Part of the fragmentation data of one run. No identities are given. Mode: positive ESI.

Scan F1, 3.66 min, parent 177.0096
# abundant (> 50 %)
95.0092, 104.0144
# less abundant (15–50 %)
86.0034, 96.0070, 117.0058
# low abundance (≤ 15 %)
77.9875, 86.9955, 87.9983, 91.0568, 105.0144, 116.0061, 125.0112, 126.0111, 146.0062

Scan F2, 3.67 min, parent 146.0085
# abundant (> 50 %)
95.0084, 104.0162
# less abundant (15–50 %)
86.0022, 86.9927, 87.9993, 95.9990, 134.9200
# low abundance (≤ 15 %)
72.9350, 76.9977, 77.9861, 90.9474, 105.0153, 105.0466, 118.9200

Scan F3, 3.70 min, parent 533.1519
# abundant (> 50 %)
215.0832, 515.1411
# less abundant (15–50 %)
197.0722, 227.0831, 279.0779, 472.1142, 487.1437, 516.1406, 533.1479
# low abundance (≤ 15 %)
251.0804, 275.0811, 291.0732, 319.0718, 444.1260

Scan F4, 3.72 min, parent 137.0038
# abundant (> 50 %)
86.9928, 95.0100, 95.9985, 104.0132
# less abundant (15–50 %)
77.9879
# low abundance (≤ 15 %)
79.9962, 82.9075, 86.0022, 86.9676, 94.9797, 97.0060, 107.9884, 118.9916, 125.0121

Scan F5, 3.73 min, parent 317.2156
# abundant (> 50 %)
317.2139
# less abundant (15–50 %)
105.0437, 154.9330, 159.1202, 161.1089, 163.1188, 189.1265, 197.1385, 199.1195, 201.1256, 215.1467, 222.0870, 271.2090
# low abundance (≤ 15 %)
207.0220

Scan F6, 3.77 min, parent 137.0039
# abundant (> 50 %)
86.9918, 95.0083, 95.9976, 104.0148
# less abundant (15–50 %)
77.9886, 86.0018, 116.0065
# low abundance (≤ 15 %)
74.9737, 97.0053, 101.9972, 105.0151, 107.9898, 109.0308

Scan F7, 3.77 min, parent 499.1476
# abundant (> 50 %)
499.1431
# less abundant (15–50 %)
484.1204
# low abundance (≤ 15 %)
251.0891, 413.0942, 427.1225, 428.1267, 429.1371, 441.0946, 456.1236, 457.1271, 469.0965, 485.1219

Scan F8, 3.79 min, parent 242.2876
# abundant (> 50 %)
242.2906
# less abundant (15–50 %)
121.9951, 150.9481, 155.9818, 184.9797, 200.0103
# low abundance (≤ 15 %)
84.9560, 87.0521, 90.9492, 115.0535, 127.0214, 169.1985, 201.0134, 202.0045

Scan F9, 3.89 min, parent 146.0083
# abundant (> 50 %)
86.0039, 95.0097, 104.0136
# less abundant (15–50 %)
72.9331, 86.9883, 87.0040, 88.9697, 93.0532, 94.9849, 95.9994, 99.0078, 116.0057, 117.0593, 134.9194

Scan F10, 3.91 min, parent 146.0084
# abundant (> 50 %)
95.0092
# less abundant (15–50 %)
86.0033, 86.9933, 95.9984, 104.0148
# low abundance (≤ 15 %)
74.9744, 76.9989, 78.0619, 88.9965, 90.0016, 90.9484, 92.9746

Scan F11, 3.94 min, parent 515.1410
# abundant (> 50 %)
515.1382
# less abundant (15–50 %)
295.0719
# low abundance (≤ 15 %)
197.0718, 215.0795, 222.0801, 249.0652, 416.1290, 429.1035, 443.1151, 444.1204, 459.1469, 472.1235, 487.1461, 500.1122

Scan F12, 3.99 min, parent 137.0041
# abundant (> 50 %)
86.9932, 95.0092, 95.9997
# less abundant (15–50 %)
77.9871, 78.9840, 86.0025, 104.0164
# low abundance (≤ 15 %)
74.0124, 85.8726, 86.9683, 88.9999, 94.9639, 95.9770, 105.0194

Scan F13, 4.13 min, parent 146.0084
# abundant (> 50 %)
95.0084
# less abundant (15–50 %)
86.0053, 86.9948, 87.9279, 90.9477, 97.0019, 104.0201, 113.0150
# low abundance (≤ 15 %)
77.9829, 95.9978, 99.9371, 117.9729, 125.0137, 129.9270

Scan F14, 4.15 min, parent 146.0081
# abundant (> 50 %)
86.0055, 95.0079
# less abundant (15–50 %)
79.8885, 86.9823, 86.9941, 95.9982, 100.9457, 118.0863, 121.9662, 128.0462, 135.9376

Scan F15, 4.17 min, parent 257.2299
# abundant (> 50 %)
105.0709, 133.1010, 257.2290
# less abundant (15–50 %)
79.0495, 91.0544, 93.0696, 95.0846, 107.0851, 134.9567, 135.1189, 159.1209, 161.1306, 175.1494, 201.1663

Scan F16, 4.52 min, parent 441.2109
# abundant (> 50 %)
116.9722, 331.1244, 357.1372, 359.1532, 375.1475, 377.1702, 418.1913
# less abundant (15–50 %)
134.9836, 289.0751, 311.1316, 340.1104, 342.1234, 343.1241, 344.1295

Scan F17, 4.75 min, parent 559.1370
# abundant (> 50 %)
559.1341
# low abundance (≤ 15 %)
137.0465, 163.1111, 172.0913, 202.0583, 220.9165, 224.0488, 227.0494, 284.9926, 308.1525, 309.8950, 357.0584, 493.9806, 536.0912

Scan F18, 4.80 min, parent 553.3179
# abundant (> 50 %)
251.0466, 307.1098, 363.1740, 419.2359
# less abundant (15–50 %)
252.0488, 364.1760, 420.2373, 475.2981
# low abundance (≤ 15 %)
79.0197, 225.0451, 285.0096, 308.1127, 371.1144, 476.3043

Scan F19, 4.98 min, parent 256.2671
# abundant (> 50 %)
256.2662
# less abundant (15–50 %)
126.0036
# low abundance (≤ 15 %)
70.0695, 77.0387, 81.0646, 91.0499, 92.0588, 102.9474, 115.9641, 118.9669, 135.9639, 140.1478, 157.0873, 158.9847

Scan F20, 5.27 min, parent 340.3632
# abundant (> 50 %)
256.2616
# less abundant (15–50 %)
97.0644, 102.0813, 138.1305, 153.1614, 192.9099, 194.9493, 198.9664, 228.8808, 255.2538, 295.9819, 304.3094, 312.8642, 322.2512

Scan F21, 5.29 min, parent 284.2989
# abundant (> 50 %)
284.2961
# less abundant (15–50 %)
192.8777
# low abundance (≤ 15 %)
74.9355, 90.9817, 93.9545, 110.9589, 146.9321, 152.9682, 210.8831, 233.8995, 234.9101, 238.8900, 246.9041, 256.8872

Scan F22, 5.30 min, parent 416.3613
# abundant (> 50 %)
79.0199, 338.3435
# less abundant (15–50 %)
303.3062, 321.3145
# low abundance (≤ 15 %)
81.0681, 97.1023, 100.0762, 120.0939, 149.1333, 177.1654, 212.2058, 268.2656, 282.2882, 339.3445

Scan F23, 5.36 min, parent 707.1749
# abundant (> 50 %)
707.1714
# low abundance (≤ 15 %)
73.0469, 225.0566, 226.0474, 227.0466, 228.0536, 288.0030, 299.0618, 300.0638, 301.0552, 357.0722, 358.0797, 361.0273, 705.4377

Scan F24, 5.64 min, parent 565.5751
# abundant (> 50 %)
282.2789, 310.3110
# less abundant (15–50 %)
299.3069, 309.3250, 311.3147, 327.3385, 565.5725
# low abundance (≤ 15 %)
281.2986, 283.2838

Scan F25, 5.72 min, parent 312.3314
# abundant (> 50 %)
312.3291
# low abundance (≤ 15 %)
71.0851, 84.0813, 97.1031, 139.9200, 148.9642, 158.9637, 176.9341, 235.2067

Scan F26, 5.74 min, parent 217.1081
# abundant (> 50 %)
217.1063
# low abundance (≤ 15 %)
134.9982, 135.9266, 146.0594, 152.9461, 153.9356, 153.9574, 215.0496

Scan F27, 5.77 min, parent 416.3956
# abundant (> 50 %)
105.0696
# less abundant (15–50 %)
122.0960
# low abundance (≤ 15 %)
79.0539, 95.0497, 312.3258

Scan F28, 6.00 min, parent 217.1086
# abundant (> 50 %)
217.1075
# less abundant (15–50 %)
80.9497
# low abundance (≤ 15 %)
92.9008, 94.8960, 104.9120, 116.9669, 135.9241, 174.1305, 176.0580, 202.9469

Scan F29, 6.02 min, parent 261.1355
# abundant (> 50 %)
170.9948, 210.8846
# less abundant (15–50 %)
79.0547, 95.0517, 116.9934, 134.9327, 146.0703, 161.0898, 175.1121, 189.0686, 205.8617, 220.8632, 232.9734, 233.8962

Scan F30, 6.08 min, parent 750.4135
# abundant (> 50 %)
709.3849
# less abundant (15–50 %)
710.3895, 711.3838
# low abundance (≤ 15 %)
693.3530, 694.3542, 695.3659

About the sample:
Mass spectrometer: Maxis II HD Bruker q-TOF
Study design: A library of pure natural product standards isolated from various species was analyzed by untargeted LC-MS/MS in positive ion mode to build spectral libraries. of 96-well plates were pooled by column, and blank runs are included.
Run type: standard
Study: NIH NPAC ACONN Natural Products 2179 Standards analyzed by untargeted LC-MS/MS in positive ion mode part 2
